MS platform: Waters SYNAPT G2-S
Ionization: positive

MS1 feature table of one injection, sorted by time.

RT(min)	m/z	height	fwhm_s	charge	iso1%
7.46	824.033	5.4e3	8	-	-
7.46	741.626	4.6e3	8	-	-
7.46	862.859	4.2e3	8	-	-
7.46	798.021	3.8e3	7	-	-
7.46	854.946	3.3e3	4	-	-
7.46	1058.922	2.6e3	6	-	-
7.48	864.364	6.2e3	6	-	-
7.48	864.614	6.2e3	7	-	-
7.48	797.948	5.6e3	6	-	-
7.48	961.445	4.5e3	6	-	-
7.48	1153.955	3.4e3	7	-	-
7.48	824.257	3.0e3	11	-	-
7.48	861.614	2.9e3	8	-	-
7.50	1114.318	1.1e4	4	-	-
7.50	854.614	1.1e4	6	-	-
7.50	868.614	1.1e4	4	-	-
7.50	705.632	1.0e4	6	-	-
7.50	968.711	9.8e3	3	-	-
7.50	988.829	9.6e3	4	-	-
7.50	926.919	8.3e3	4	-	-
7.50	1152.508	7.6e3	4	-	-
7.51	737.511	6.9e3	9	-	-
7.51	1152.065	5.1e3	6	-	-
7.51	366.189	3.8e3	26	-	-
7.51	664.617	2.9e3	10	-	-
7.59	788.918	6.3e3	10	-	-
7.63	712.820	1.0e4	8	-	-
7.63	1188.240	9.9e3	8	-	-
7.63	649.836	9.6e3	9	-	-
7.63	790.690	7.1e3	6	-	-
7.66	790.469	1.1e4	6	-	-
7.66	888.910	1.0e4	7	-	-
7.66	711.417	9.2e3	6	-	-
7.66	785.027	8.3e3	9	-	-
7.66	1015.907	8.2e3	6	-	-
7.66	897.908	7.9e3	8	-	-
7.66	888.538	5.9e3	7	-	-
7.66	717.524	5.5e3	7	-	-
7.66	137.986	4.7e3	8	-	-
7.66	898.539	4.5e3	6	-	-
7.66	245.247	3.5e3	8	-	-
7.66	339.333	3.5e3	7	-	-
7.68	889.290	1.0e4	8	-	-
7.68	797.033	7.8e3	8	3	108
7.68	706.620	7.8e3	9	-	-
7.68	896.914	7.4e3	6	-	-
7.68	896.794	7.1e3	5	-	-
7.68	796.921	6.5e3	7	-	-
7.68	796.807	6.4e3	6	3	130
7.68	895.042	5.6e3	12	-	-
7.68	1024.913	5.3e3	6	-	-
7.68	334.201	3.9e3	7	-	-
7.70	692.655	8.4e3	17	-	-
7.70	739.873	6.9e3	5	-	-
7.70	950.997	6.5e3	6	-	-
7.70	1024.630	4.9e3	6	-	-
7.70	266.281	4.5e3	8	-	-
7.73	894.791	5.3e3	8	-	-
7.75	645.598	8.1e3	19	-	-
7.75	411.261	6.3e3	19	-	-
7.75	647.611	4.2e3	6	-	-
8.99	409.281	7.7e3	22	-	-
9.19	479.342	6.6e3	11	-	-
9.38	435.304	9.6e3	37	-	-
9.44	190.942	1.0e4	9	-	-
9.44	115.958	9.5e3	15	-	-
9.46	395.300	5.3e3	25	-	-
9.47	117.929	9.8e3	10	-	-
9.51	163.151	9.7e3	9	-	-
9.51	140.067	6.6e3	7	-	-
9.54	557.480	7.0e3	7	-	-
9.54	577.442	6.0e3	66	-	-
9.54	685.601	4.3e3	7	-	-
9.54	595.458	4.0e3	5	-	-
9.58	175.154	6.2e3	10	-	-
9.63	121.097	9.5e3	16	-	-
9.63	339.226	6.6e3	62	-	-
9.64	195.922	1.0e4	7	-	-
9.64	115.959	8.7e3	7	-	-
9.66	321.249	8.7e3	67	-	-
9.71	567.454	3.7e3	8	-	-
9.72	449.323	8.2e3	53	-	-
9.74	141.983	5.5e3	8	-	-
9.76	140.067	7.4e3	16	-	-
9.79	409.320	6.1e3	38	-	-
9.79	280.125	4.7e3	9	-	-
9.81	381.352	1.1e4	141	-	-
9.81	149.133	8.2e3	16	-	-
9.84	365.252	8.2e3	7	-	-
9.84	595.436	5.3e3	20	-	-
9.86	124.961	8.2e3	20	-	-
9.86	733.674	6.0e3	8	-	-
9.90	580.463	6.9e3	38	-	-
9.93	100.949	5.2e3	94	-	-
9.93	280.126	4.3e3	13	-	-
9.95	537.438	7.5e3	40	-	-
9.95	547.425	6.4e3	27	-	-
9.95	563.494	3.9e3	15	-	-
9.98	277.244	3.4e3	12	-	-
9.99	115.959	1.1e4	14	-	-
9.99	727.627	9.0e3	4	-	-
9.99	562.447	4.2e3	49	-	-
10.08	525.434	3.4e3	8	-	-
10.10	266.281	7.2e3	76	-	-
10.11	677.576	1.0e4	48	-	-
10.11	522.442	7.7e3	31	-	-
10.13	248.267	3.4e3	26	-	-
10.15	605.493	3.8e3	10	-	-
10.20	323.265	6.9e3	8	-	-
10.20	209.166	4.5e3	5	-	-
10.22	163.151	6.1e3	26	-	-
10.22	385.386	3.3e3	5	-	-
10.22	787.737	3.0e3	7	-	-
10.24	773.679	3.4e3	7	-	-
10.24	577.516	2.9e3	6	-	-
10.26	679.588	3.3e3	7	-	-
10.26	659.654	2.9e3	7	-	-
10.28	711.626	3.5e3	17	-	-
10.30	549.439	4.2e3	17	-	-
10.31	563.459	6.5e3	98	-	-
10.31	558.488	4.7e3	69	-	-
10.33	551.457	4.1e3	28	-	-
10.35	539.454	5.9e3	50	-	-
10.35	280.125	3.7e3	41	-	-
10.36	545.444	4.0e3	23	-	-
10.38	123.113	9.9e3	8	-	-
10.38	395.300	3.4e3	36	-	-
10.40	584.509	4.0e3	9	-	-
10.42	565.476	4.5e3	77	-	-
10.42	560.503	3.6e3	23	-	-
10.42	593.551	3.3e3	5	-	-
10.43	694.667	7.2e3	6	-	-
10.43	519.423	5.0e3	104	-	-
10.43	575.468	3.0e3	13	-	-
10.45	278.125	6.2e3	4	-	-
10.47	709.636	7.9e3	12	-	-
10.47	355.295	7.9e3	20	-	-
10.47	356.340	7.7e3	10	-	-
10.47	719.619	5.9e3	13	-	-
10.47	354.289	5.8e3	86	-	-
10.47	701.639	3.8e3	11	-	-
10.47	481.433	3.5e3	18	-	-
10.48	353.281	5.5e3	79	-	-
10.48	367.388	4.6e3	21	-	-
10.51	535.427	5.4e3	9	-	-
10.51	701.602	4.6e3	27	-	-
10.51	664.591	3.9e3	21	-	-
10.51	547.425	3.8e3	22	-	-
10.53	107.079	8.3e3	6	-	-
10.53	365.249	4.4e3	7	-	-
10.55	397.259	1.1e4	4	-	-
10.55	506.444	2.9e3	9	-	-
10.58	677.597	5.3e3	24	-	-
10.60	553.473	1.1e4	44	-	-
10.60	717.636	4.3e3	9	-	-
10.62	209.202	1.1e4	7	-	-
10.62	191.188	8.0e3	8	-	-
10.62	747.694	3.1e3	16	-	-
10.62	496.457	3.0e3	18	-	-
10.63	733.608	3.8e3	7	-	-
10.63	575.470	3.3e3	14	-	-
10.65	704.601	7.5e3	20	-	-
10.65	283.292	6.1e3	5	-	-
10.65	554.478	3.9e3	23	-	-
10.65	787.701	3.4e3	6	-	-
10.65	551.458	3.3e3	8	-	-
10.67	495.453	8.4e3	58	-	-
10.67	535.458	4.0e3	22	-	-
10.68	507.420	4.5e3	50	-	-
10.68	522.375	3.5e3	27	-	-
10.72	163.151	1.1e4	6	-	-
10.72	589.519	1.1e4	188	1	40
10.72	161.135	6.4e3	7	-	-
10.72	605.495	3.1e3	7	-	-
10.72	199.145	2.9e3	6	-	-
10.74	549.439	3.6e3	6	-	-
10.74	381.281	3.3e3	16	-	-
10.74	551.494	3.2e3	7	-	-
10.74	369.278	3.0e3	5	-	-
10.74	636.579	2.8e3	5	-	-
10.78	875.817	5.7e3	16	-	-
10.78	568.496	4.0e3	36	-	-
10.80	577.480	4.0e3	34	-	-
10.80	699.582	3.4e3	11	-	-
10.80	791.735	3.3e3	7	-	-
10.82	753.646	8.1e3	50	-	-
10.82	428.440	7.2e3	8	-	-
10.82	899.821	4.3e3	8	-	-
10.82	721.636	4.1e3	7	-	-
10.82	748.733	3.8e3	11	-	-
10.82	562.447	3.1e3	6	-	-
10.83	285.124	4.1e3	4	-	-
10.83	331.263	4.1e3	46	-	-
10.83	701.580	4.1e3	21	-	-
10.83	661.671	3.3e3	9	-	-
10.85	618.561	3.2e3	10	-	-
10.85	239.256	3.0e3	10	-	-
10.87	693.606	4.1e3	15	-	-
10.87	333.280	3.7e3	15	-	-
10.88	273.285	4.4e3	69	-	-
10.88	675.582	3.6e3	5	-	-
10.88	506.444	3.4e3	27	-	-
10.88	715.624	3.1e3	11	-	-
10.90	1015.931	3.4e3	11	-	-
10.90	423.339	3.3e3	24	-	-
10.92	567.492	1.0e4	57	-	-
10.92	679.684	3.7e3	17	-	-
10.94	283.293	7.5e3	4	-	-
10.94	791.732	4.3e3	5	-	-
10.94	430.443	3.9e3	53	-	-
10.94	520.461	3.5e3	36	-	-
10.94	399.385	3.5e3	17	-	-
10.94	443.339	3.4e3	11	-	-
10.97	284.324	7.3e3	21	-	-
10.97	679.586	5.1e3	45	-	-
10.97	657.564	4.0e3	10	-	-
10.97	439.339	3.7e3	15	-	-
10.99	747.657	1.1e4	9	-	-
10.99	723.648	9.2e3	8	-	-
10.99	757.719	7.4e3	17	-	-
10.99	723.589	6.3e3	26	-	-
10.99	522.443	4.4e3	37	-	-
11.00	356.339	4.9e3	25	-	-
11.00	369.278	3.5e3	9	-	-
11.05	549.478	4.4e3	31	-	-
11.05	575.470	3.7e3	10	-	-
11.05	776.700	3.6e3	9	-	-
11.05	732.697	3.4e3	10	-	-
11.07	533.441	3.7e3	20	-	-
11.08	341.277	4.9e3	71	-	-
11.08	861.796	4.5e3	14	-	-
11.10	683.585	5.8e3	54	-	-
11.10	777.693	5.0e3	14	-	-
11.10	368.260	4.3e3	52	-	-
11.10	833.795	4.2e3	8	-	-
11.10	587.503	4.0e3	49	-	-
11.12	685.579	7.4e3	36	-	-
11.12	603.538	4.6e3	48	-	-
11.14	578.557	4.1e3	31	-	-
11.14	537.475	3.6e3	8	-	-
11.15	463.418	3.6e3	35	-	-
11.17	707.657	6.3e3	12	-	-
11.17	707.584	3.9e3	5	-	-
11.17	638.596	3.8e3	8	-	-
11.19	275.301	4.3e3	30	-	-
11.19	366.286	3.9e3	12	-	-
11.19	381.281	3.8e3	11	-	-
11.20	704.601	6.3e3	19	-	-
11.22	721.639	5.6e3	15	-	-
11.22	797.762	3.9e3	8	-	-
11.22	399.297	3.9e3	16	-	-
11.22	1000.942	3.7e3	5	-	-
11.24	857.761	9.7e3	19	-	-
11.24	479.416	6.0e3	102	-	-
11.24	823.786	3.9e3	8	-	-
11.26	955.901	5.1e3	17	-	-
11.26	622.558	5.0e3	59	-	-
11.26	696.626	4.6e3	8	-	-
11.26	587.538	4.0e3	7	-	-
11.27	917.839	1.1e4	16	-	-
11.27	699.625	5.2e3	26	-	-
11.27	560.504	4.3e3	43	-	-
11.27	295.258	4.2e3	24	-	-
11.29	683.578	6.2e3	10	-	-
11.29	618.563	4.0e3	10	-	-
11.29	409.319	3.6e3	7	-	-
11.32	791.730	5.8e3	16	-	-
11.32	701.579	5.0e3	17	-	-
11.32	466.437	3.7e3	18	-	-
11.34	557.484	1.0e4	113	-	-
11.34	368.375	4.6e3	49	-	-
11.35	1015.938	4.3e3	23	-	-
11.37	551.494	5.4e3	15	-	-
11.37	535.458	5.0e3	32	-	-
11.37	679.685	4.4e3	20	-	-
11.37	603.613	4.4e3	12	-	-
11.40	799.703	5.0e3	5	-	-
11.40	571.503	4.6e3	28	-	-
11.40	607.536	4.6e3	14	-	-
11.40	759.665	4.2e3	7	-	-
11.42	800.746	4.6e3	12	-	-
11.44	749.673	7.0e3	55	-	-
11.44	668.638	4.6e3	8	-	-
11.44	327.293	4.6e3	40	-	-
11.46	637.625	5.3e3	5	-	-
11.46	871.783	5.0e3	6	-	-
11.46	771.664	4.7e3	21	-	-
11.46	786.725	4.1e3	6	-	-
11.47	1013.922	1.1e4	59	-	-
11.47	664.588	7.5e3	56	-	-
11.47	771.702	5.8e3	16	-	-
11.47	678.634	5.2e3	6	-	-
11.49	355.117	9.8e3	19	-	-
11.49	381.281	5.0e3	9	-	-
11.51	493.437	1.1e4	229	-	-
11.51	621.554	1.1e4	106	-	-
11.51	547.461	9.1e3	84	-	-
11.51	558.488	4.1e3	9	-	-
11.52	779.710	9.3e3	17	-	-
11.52	755.703	4.9e3	18	-	-
11.52	832.780	4.6e3	6	-	-
11.54	534.481	7.7e3	136	-	-
11.54	565.513	4.6e3	11	-	-
11.56	700.667	4.6e3	10	-	-
11.59	673.598	1.1e4	132	-	-
11.59	833.752	7.3e3	30	-	-
11.59	701.603	6.9e3	82	-	-
11.59	335.337	6.8e3	64	-	-
11.59	857.761	5.8e3	22	-	-
11.59	749.708	5.4e3	10	-	-
11.60	634.598	5.6e3	72	-	-
11.60	811.746	5.0e3	17	-	-
11.60	1002.960	4.8e3	9	-	-
11.60	577.624	4.7e3	11	-	-
11.60	853.768	4.6e3	7	-	-
11.62	617.559	1.0e4	232	-	-
11.62	267.294	6.7e3	91	-	-
11.62	649.591	6.5e3	55	-	-
11.62	682.660	6.0e3	50	-	-
11.62	995.909	5.6e3	28	-	-
11.62	425.428	5.2e3	35	-	-
11.64	743.662	5.3e3	6	-	-
11.64	563.533	5.2e3	43	-	-
11.64	776.700	5.0e3	12	-	-
11.64	315.317	4.8e3	12	-	-
11.66	674.603	6.9e3	74	-	-
11.66	871.782	6.7e3	12	-	-
11.66	576.540	5.6e3	64	-	-
11.66	247.263	5.6e3	16	-	-
11.66	839.747	5.0e3	13	-	-
11.67	861.795	7.0e3	23	-	-
11.67	761.675	6.4e3	26	-	-
11.67	584.511	5.2e3	68	-	-
11.69	365.186	8.9e3	5	-	-
11.69	1003.967	7.4e3	18	-	-
11.69	830.764	6.0e3	31	-	-
11.69	800.746	5.9e3	15	-	-
11.69	781.726	5.8e3	23	-	-
11.69	859.817	5.1e3	5	-	-
11.69	586.573	5.1e3	10	-	-
11.71	936.781	8.2e3	5	-	-
11.71	696.630	5.4e3	17	-	-
11.71	370.318	5.2e3	48	-	-
11.71	464.458	4.8e3	15	-	-
11.71	417.349	4.7e3	67	-	-
11.72	791.733	7.8e3	29	-	-
11.72	844.783	6.6e3	40	-	-
11.72	705.673	6.2e3	25	-	-
11.72	368.375	6.0e3	19	-	-
11.72	681.645	5.9e3	10	-	-
11.72	715.622	5.5e3	27	-	-
11.72	753.649	4.6e3	8	-	-
11.74	428.404	5.4e3	12	-	-
11.74	795.748	4.8e3	10	-	-
11.76	647.575	7.6e3	140	-	-
11.78	720.696	6.2e3	25	-	-
11.79	698.649	7.2e3	19	-	-
11.79	615.543	5.3e3	24	-	-
11.81	577.516	7.8e3	43	-	-
11.81	496.491	6.2e3	52	-	-
11.81	466.474	5.5e3	75	-	-
11.83	676.618	6.8e3	65	-	-
11.86	677.598	9.8e3	146	-	-
11.86	489.441	9.4e3	97	-	-
11.86	356.337	6.1e3	24	-	-
11.86	566.590	6.1e3	75	-	-
11.86	381.281	5.6e3	28	-	-
11.87	816.745	1.1e4	52	-	-
11.87	719.655	1.1e4	53	-	-
11.89	383.334	9.4e3	145	-	-
11.89	456.479	8.1e3	77	-	-
11.89	663.651	6.0e3	7	-	-
11.92	683.584	8.7e3	35	-	-
11.92	602.565	7.3e3	94	-	-
11.92	783.705	7.0e3	145	-	-
11.92	581.584	6.5e3	60	-	-
11.94	469.459	1.0e4	116	-	-
11.94	510.476	7.6e3	149	-	-
11.94	593.552	6.5e3	87	-	-
11.96	625.568	8.1e3	96	-	-
11.96	366.286	6.2e3	41	-	-
11.96	735.727	6.1e3	14	-	-
11.98	475.420	6.9e3	131	-	-
11.98	565.513	5.8e3	6	-	-
11.98	791.771	5.7e3	7	-	-
11.99	677.575	7.6e3	5	-	-
11.99	844.784	6.2e3	9	-	-
12.01	263.262	1.0e4	173	-	-
12.01	561.517	9.7e3	147	-	-
12.01	607.570	7.2e3	91	-	-
12.03	619.612	1.1e4	191	-	-
12.03	385.385	8.5e3	93	-	-
12.03	657.602	7.7e3	153	-	-
12.03	739.667	7.0e3	119	-	-
12.03	633.558	6.0e3	19	-	-
12.03	523.454	5.6e3	7	-	-
12.04	449.397	9.0e3	202	-	-
12.04	257.234	7.5e3	117	-	-
12.04	609.588	6.5e3	14	-	-
12.04	682.659	6.4e3	14	-	-
